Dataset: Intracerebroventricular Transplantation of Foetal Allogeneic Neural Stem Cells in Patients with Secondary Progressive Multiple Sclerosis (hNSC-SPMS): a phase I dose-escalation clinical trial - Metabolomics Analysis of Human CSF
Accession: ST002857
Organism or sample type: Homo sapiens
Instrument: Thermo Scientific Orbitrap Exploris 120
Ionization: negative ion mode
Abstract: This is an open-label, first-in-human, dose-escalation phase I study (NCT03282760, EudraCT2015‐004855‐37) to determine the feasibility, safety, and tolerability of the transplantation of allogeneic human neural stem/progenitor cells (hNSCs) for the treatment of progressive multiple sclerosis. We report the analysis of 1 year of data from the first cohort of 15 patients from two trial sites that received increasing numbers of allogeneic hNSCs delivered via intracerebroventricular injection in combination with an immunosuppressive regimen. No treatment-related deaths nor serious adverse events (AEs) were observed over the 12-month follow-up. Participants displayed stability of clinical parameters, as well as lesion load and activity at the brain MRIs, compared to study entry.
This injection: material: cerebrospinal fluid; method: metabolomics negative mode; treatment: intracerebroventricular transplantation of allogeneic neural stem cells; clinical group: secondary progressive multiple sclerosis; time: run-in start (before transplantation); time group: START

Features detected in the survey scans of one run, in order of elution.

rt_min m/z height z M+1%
3.13 266.1513 6.9e4 - -
3.14 631.0783 1.3e6 1 44
3.14 341.1740 6.7e5 1 16
3.14 99.9257 5.9e5 - -
3.14 248.0800 4.5e5 - -
3.14 500.0894 3.8e5 - -
3.14 275.0544 3.3e5 - -
3.14 561.4377 3.1e5 1 29
3.14 423.0741 2.6e5 1 21
3.14 337.2361 2.3e5 - -
3.14 658.0975 2.3e5 1 54
3.14 311.2956 2.0e5 - -
3.14 495.3179 1.9e5 - -
3.14 501.0863 1.8e5 - -
3.14 721.1281 1.8e5 1 38
3.14 449.2945 1.6e5 - -
3.14 873.1415 1.6e5 - -
3.14 505.0516 1.3e5 - -
3.14 441.2629 1.2e5 - -
3.14 677.5496 1.1e5 - -
3.14 801.0668 1.1e5 - -
3.14 298.1564 1.0e5 - -
3.14 800.0692 9.8e4 - -
3.14 487.2680 8.4e4 - -
3.14 131.0350 7.4e4 - -
3.14 160.9115 6.5e4 - -
3.14 351.2208 9.8e5 1 14
3.14 511.4733 7.9e5 1 38
3.14 417.3406 7.9e5 1 29
3.14 729.6255 5.0e5 1 55
3.14 161.9136 2.0e5 - -
3.14 717.3564 1.9e5 1 68
3.14 587.3391 1.9e5 1 53
3.14 132.9002 1.7e5 - -
3.14 485.2710 1.4e5 - -
3.14 323.2204 1.4e5 - -
3.14 277.0514 1.3e5 - -
3.14 340.2033 1.3e5 - -
3.14 783.0739 1.2e5 1 51
3.14 419.1514 9.9e4 - -
3.14 291.2000 8.6e4 - -
3.14 110.9759 8.0e4 - -
3.14 158.9118 7.0e4 - -
3.14 779.5638 6.7e4 - -
3.14 301.2384 5.1e5 - -
3.14 135.8948 3.4e5 - -
3.14 291.2097 1.4e5 - -
3.14 876.5047 1.0e5 1 87
3.14 881.0832 9.3e4 1 67
3.14 116.9433 9.1e4 - -
3.14 215.0329 7.6e4 - -
3.14 224.8036 7.0e4 - -
3.15 789.0355 6.9e5 1 70
3.15 583.1375 2.1e5 - -
3.15 927.3397 1.9e5 - -
3.15 928.3404 1.9e5 1 68
3.15 791.3747 1.6e5 1 63
3.15 919.0580 8.4e4 - -
3.15 129.0194 7.9e4 - -
3.15 174.9340 7.8e4 - -
3.15 116.8927 6.5e4 - -
3.15 717.1052 6.3e5 1 62
3.15 734.0955 6.1e5 1 54
3.15 116.9460 7.1e4 - -
3.16 731.1207 6.4e5 1 50
3.16 207.1058 1.2e5 - -
3.16 366.2224 1.2e5 - -
3.16 157.1234 7.2e4 - -
3.16 893.1560 8.2e5 1 84
3.16 91.0220 3.2e5 - -
3.16 934.1278 1.4e5 1 55
3.16 806.1040 7.2e4 - -
3.17 931.1308 7.9e5 1 59
3.17 930.1334 6.2e5 - -
3.17 136.8632 2.4e5 - -
3.17 956.1508 1.5e5 1 70
3.17 926.5219 1.1e5 - -
3.17 284.2676 7.4e4 - -
3.17 804.1609 6.8e4 - -
3.17 377.2995 1.7e5 - -
3.17 517.1524 1.2e5 - -
3.17 701.5939 6.8e4 - -
3.18 595.1559 7.2e5 1 49
3.18 581.1405 7.1e5 1 42
3.18 574.1087 5.0e5 - -
3.18 446.0842 2.2e5 - -
3.18 576.1065 9.8e4 - -
3.18 805.5792 6.5e4 - -
3.18 240.0772 6.5e4 - -
3.18 572.1119 1.1e6 - -
3.18 80.9749 8.4e4 - -
3.18 465.3074 7.4e4 - -
3.19 745.1178 3.3e5 1 56
3.19 201.9575 2.4e5 - -
3.19 241.0390 7.3e4 - -
3.19 781.0944 2.9e5 1 60
3.19 793.1680 2.1e5 1 59
3.19 611.5439 2.0e5 1 48
3.19 180.0336 1.5e5 - -
3.19 655.0687 1.5e5 - -
3.19 656.0691 1.4e5 - -
3.19 337.3114 1.2e5 - -
3.19 803.1605 1.0e5 - -
3.19 307.1943 8.2e4 - -
3.19 900.5059 7.6e4 - -
3.19 820.5625 6.8e4 - -
3.19 389.0765 6.3e4 - -
3.19 667.1415 2.9e5 1 60
3.19 669.1210 1.0e5 - -
3.19 108.4233 9.3e4 - -
3.19 851.4932 9.0e4 - -
3.19 242.0561 8.5e4 - -
3.19 670.1208 7.2e4 - -
3.20 374.0446 1.5e5 - -
3.20 947.1425 8.6e4 - -
3.20 814.1402 7.5e4 - -
3.20 653.0885 7.3e4 - -
3.20 631.0784 7.4e5 1 56
3.20 655.1228 3.5e5 - -
3.20 641.1071 2.8e5 1 58
3.20 656.1235 2.6e5 - -
3.20 657.1212 1.8e5 - -
3.20 818.5909 1.7e5 - -
3.20 581.0497 9.7e4 - -
3.20 116.9061 8.0e4 - -
3.21 91.0221 6.2e5 - -
3.21 857.0931 3.3e5 1 58
3.21 159.9423 2.5e5 - -
3.21 685.1153 2.5e5 1 48
3.21 822.1165 1.5e5 1 69
3.21 821.1166 1.3e5 - -
3.21 136.9646 7.2e4 - -
3.21 486.7042 6.6e4 - -
3.21 116.9094 6.4e4 - -
3.21 671.1542 1.2e6 1 51
3.21 127.8974 1.1e5 - -
3.21 116.9518 8.2e4 - -
3.21 195.9058 6.6e4 - -
3.22 968.2244 1.0e5 - -
3.22 768.5313 7.1e4 - -
3.22 687.1140 1.3e5 - -
3.22 947.2005 1.1e5 - -
3.22 949.1381 7.2e4 - -
3.22 242.0598 7.1e4 - -
3.22 940.1617 7.1e4 - -
3.23 137.8918 1.5e5 - -
3.23 299.0442 9.8e4 - -
3.23 956.1219 9.4e4 - -
3.23 135.8948 6.3e5 - -
3.23 723.5166 1.1e5 - -
3.23 901.1812 9.6e4 - -
3.23 225.0620 9.2e4 - -
3.23 840.4490 7.6e4 - -
3.23 429.2133 2.3e5 - -
3.23 727.0746 1.6e5 - -
3.23 639.5567 7.6e4 - -
3.24 377.0037 5.4e5 1 17
3.24 400.3069 5.4e5 1 40
3.24 455.2319 3.6e5 - -
3.24 748.5288 2.7e5 1 43
3.24 509.0647 2.7e5 1 43
3.24 132.9002 2.5e5 - -
3.24 587.3393 1.7e5 - -
3.24 419.1512 1.2e5 - -
3.24 715.5107 1.0e5 - -
3.24 437.0246 8.9e4 - -
3.24 657.1385 1.2e6 1 43
3.24 734.0952 1.0e6 1 60
3.24 717.1053 5.2e5 1 51
3.24 567.0884 5.1e5 1 47
3.24 539.0936 1.7e5 - -
3.24 728.0766 1.3e5 - -
3.24 818.1777 1.3e5 - -
3.24 467.2866 7.5e4 - -
3.24 160.9115 6.7e4 - -
3.25 731.1206 2.0e5 - -
3.25 701.1646 1.5e5 - -
3.25 92.0220 8.4e4 - -
3.25 287.9943 6.9e4 - -
3.26 639.1280 8.4e5 1 51
3.26 951.1249 1.1e6 1 84
3.26 896.1849 9.8e5 - -
3.26 817.1773 2.9e5 - -
3.26 656.1423 2.0e5 - -
3.27 802.1088 5.8e5 - -
3.27 875.1609 5.3e5 1 34
3.27 816.1791 3.3e5 - -
3.27 140.9861 1.1e5 - -
3.27 279.1636 6.4e4 - -
3.27 954.1236 5.2e5 - -
3.27 167.0376 4.1e5 - -
3.27 636.1284 7.4e4 - -
3.28 857.0928 5.8e5 1 66
3.28 149.0095 1.1e6 - -
3.28 801.1082 6.9e5 - -
3.28 821.1167 1.8e5 - -
3.28 806.1046 1.6e5 - -
3.28 127.8974 1.1e5 - -
3.28 803.1063 8.3e5 1 82
3.28 749.1663 6.8e5 1 36
3.28 92.0215 6.3e5 - -
3.28 641.1254 2.9e5 - -
3.29 956.1515 2.6e5 1 91
3.29 897.1854 8.8e5 1 88
3.29 160.9375 4.7e5 - -
3.29 815.1786 4.7e5 - -
3.30 74.9908 1.2e6 - -
3.30 641.1073 1.1e6 1 52
3.30 795.1473 6.7e5 - -
3.30 359.0839 4.4e5 - -
3.30 275.0544 3.7e5 - -
3.30 579.0705 2.9e5 - -
3.30 652.1594 2.7e5 1 63
3.30 299.0987 2.5e5 - -
3.30 299.0265 2.4e5 - -
3.30 144.9235 2.1e5 - -
3.30 317.0724 1.1e6 - -
3.30 315.0582 9.7e5 - -
3.30 156.9447 8.7e5 - -
3.30 669.1206 7.2e5 1 67
3.30 99.9257 7.0e5 - -
3.30 150.0092 5.8e5 - -
3.30 100.9336 5.1e5 - -
3.30 669.1754 5.1e5 1 52
3.30 93.0013 4.1e5 - -
3.30 136.8631 3.7e5 - -
3.30 699.1856 1.7e5 - -
3.30 127.0012 1.6e5 - -
3.31 80.9169 5.0e5 - -
3.31 797.1452 4.7e5 1 53
3.31 159.9424 4.1e5 - -
3.31 316.0574 3.6e5 - -
3.31 151.0065 3.1e5 - -
3.31 433.1027 3.1e5 - -
3.31 955.1226 2.5e5 1 53
3.31 119.9329 2.1e5 - -
3.31 112.9550 1.6e5 - -
3.31 943.2037 1.4e6 - -
3.31 93.0196 6.0e5 - -
3.31 945.2024 5.6e5 - -
3.31 951.2340 4.3e5 - -
3.31 796.1473 4.0e5 - -
3.31 737.1418 1.6e5 - -
3.31 822.1662 1.5e5 - -
3.31 115.9207 1.2e5 - -
3.32 269.2487 3.0e5 - -
3.32 686.1162 2.9e5 - -
3.32 685.1156 3.6e5 - -
3.32 523.0624 2.9e5 - -
3.32 667.1415 2.1e5 - -
3.32 449.0777 1.5e6 1 18
3.32 491.0904 1.1e6 1 36
3.32 301.0058 9.9e5 - -
3.32 217.8539 9.7e5 - -
3.32 519.1036 6.2e5 1 50
3.32 447.0649 5.7e5 - -
3.32 463.0954 5.2e5 1 32
3.32 952.2352 4.2e5 1 72
3.32 433.0665 4.1e5 - -
3.32 625.1665 2.3e5 - -
3.32 201.9575 2.1e5 - -
3.32 522.1386 1.3e5 - -
3.33 941.2054 1.4e6 1 80
3.33 365.2648 1.1e6 1 17
3.33 944.2038 9.9e5 - -
3.33 498.0929 4.0e5 - -
3.33 365.2464 3.3e5 - -
3.33 946.2018 2.9e5 - -
3.33 881.0841 2.5e5 - -
3.33 98.9491 1.0e5 - -
3.33 595.1018 1.0e6 1 39
3.33 658.0974 2.1e5 - -
3.34 135.8948 7.6e5 - -
3.34 132.9002 3.0e5 - -
3.34 879.0850 2.8e5 - -
3.34 221.1215 2.4e5 - -
3.34 137.8919 2.2e5 - -
3.34 419.1513 1.6e5 - -
3.34 850.4904 1.3e5 - -
3.34 509.3619 1.4e6 1 39
3.34 824.1451 2.6e5 1 72
3.35 587.3392 3.5e5 - -
3.35 627.5572 2.7e5 1 36
3.35 455.2318 8.7e5 1 25
3.35 722.5132 4.5e5 - -
3.35 716.5245 2.9e5 - -
3.35 473.3852 2.3e5 - -
3.35 477.2890 2.2e5 - -
3.35 557.1515 1.7e5 - -
3.35 774.5434 1.6e5 - -
3.35 790.5394 1.3e5 - -
3.35 611.3835 1.3e5 - -
3.35 767.5423 9.9e4 - -
3.35 764.5231 8.7e4 - -
3.35 507.3693 7.0e4 - -
3.36 740.5237 1.2e6 1 59
3.36 283.2642 1.2e6 1 23
3.36 748.5287 6.6e5 1 46
3.36 613.5413 5.0e5 1 49
3.36 714.5078 4.2e5 1 46
3.36 533.3518 3.6e5 1 23
3.36 750.5449 3.5e5 - -
3.36 641.5729 2.6e5 1 54
3.36 467.2867 2.2e5 - -
3.36 593.3729 2.2e5 - -
3.36 365.1642 1.6e5 - -
3.36 281.2487 1.6e5 - -
3.36 776.5598 1.5e5 - -
3.36 253.2173 1.4e5 - -
3.36 443.2418 1.1e5 - -
3.36 441.2629 7.4e4 - -
3.36 683.5832 1.7e5 - -
3.36 700.5283 1.4e5 - -
3.36 160.0378 8.7e4 - -
3.37 93.0206 1.1e5 - -
3.37 726.5446 8.6e4 - -
3.37 298.1564 8.5e4 - -
3.37 279.1636 7.2e4 - -
3.37 751.5476 1.6e5 - -
3.37 511.3586 7.6e5 - -
3.37 723.5163 3.0e5 - -
3.37 429.2130 2.9e5 - -
3.37 371.0658 2.6e5 - -
3.37 236.0963 2.2e5 - -
3.37 589.3362 1.5e5 - -
3.37 677.5497 1.5e5 1 42
3.37 588.3414 1.4e5 - -
3.37 667.1409 1.3e5 - -
3.37 731.0668 1.3e5 - -
3.37 717.5277 1.2e5 - -
3.37 732.0668 1.1e5 1 75
3.37 524.1116 9.8e4 - -
3.37 793.5791 8.4e4 - -
3.38 114.9493 5.1e5 - -
3.38 822.1659 5.0e5 1 68
3.38 801.1079 1.7e5 - -
3.38 821.1164 8.2e5 1 69
3.38 857.0927 8.1e5 1 60
3.38 135.8948 7.2e5 - -
3.38 877.1066 3.8e5 1 67
3.38 132.9002 3.4e5 - -
3.38 137.8918 2.7e5 - -
3.38 631.0781 2.0e5 1 46
3.38 595.1562 1.5e5 - -
3.38 884.1120 1.3e5 - -
3.38 277.1844 1.2e5 - -
3.38 817.1576 1.1e5 1 62
3.38 241.0389 7.8e4 - -
3.39 746.1682 1.1e6 1 55
3.39 669.1206 3.1e5 1 65
3.39 749.1662 2.0e5 1 48
3.39 802.1088 1.6e5 - -
3.39 376.2787 9.7e4 - -
3.39 838.5594 8.1e4 - -
3.39 366.2497 8.1e4 - -
3.39 100.9336 5.2e5 - -
3.39 611.1330 3.3e5 1 46
3.39 326.1878 1.7e5 - -
3.39 735.1442 1.2e5 - -
3.39 536.3809 1.1e5 - -
3.39 650.1256 1.0e5 - -
3.39 425.1851 9.0e4 - -
3.39 240.0772 6.6e4 - -
3.40 377.2903 1.8e5 - -
3.40 655.0690 7.9e4 - -
3.40 524.0810 6.5e4 - -
3.40 903.5244 9.1e4 - -
3.40 309.1743 7.2e4 - -
3.40 138.8602 7.0e4 - -
3.40 285.0653 6.8e4 - -
3.41 875.4935 1.5e5 - -
3.41 107.9233 2.1e5 - -
3.41 820.5626 8.9e4 - -
3.41 71.0139 8.1e4 - -
3.41 116.9065 6.6e4 - -
3.41 861.0748 1.5e6 1 87
3.41 93.0207 1.4e5 - -
3.41 787.1085 1.1e5 - -
3.41 160.0377 1.1e5 - -
3.41 266.1513 9.3e4 - -
3.41 819.1570 8.6e4 - -
3.41 136.9646 7.6e4 - -
3.41 832.1541 6.7e4 - -
3.42 269.2487 3.0e5 - -
3.42 857.1320 1.1e5 1 50
3.42 674.0975 7.0e4 - -
3.42 525.1115 6.7e4 - -
3.42 653.0884 1.5e5 1 55
3.43 116.9048 7.9e4 - -
3.43 158.9118 7.5e4 - -
3.43 875.1061 9.3e4 - -
3.44 68.9958 3.5e5 - -
3.44 865.0717 2.5e5 1 44
3.44 786.1079 2.2e5 - -
3.44 248.5817 1.0e5 - -
3.44 115.9495 7.8e4 - -
3.44 842.5919 7.2e4 - -
3.44 934.1285 3.2e5 1 57
3.44 611.0968 3.0e5 1 40
3.44 835.1315 1.4e5 - -
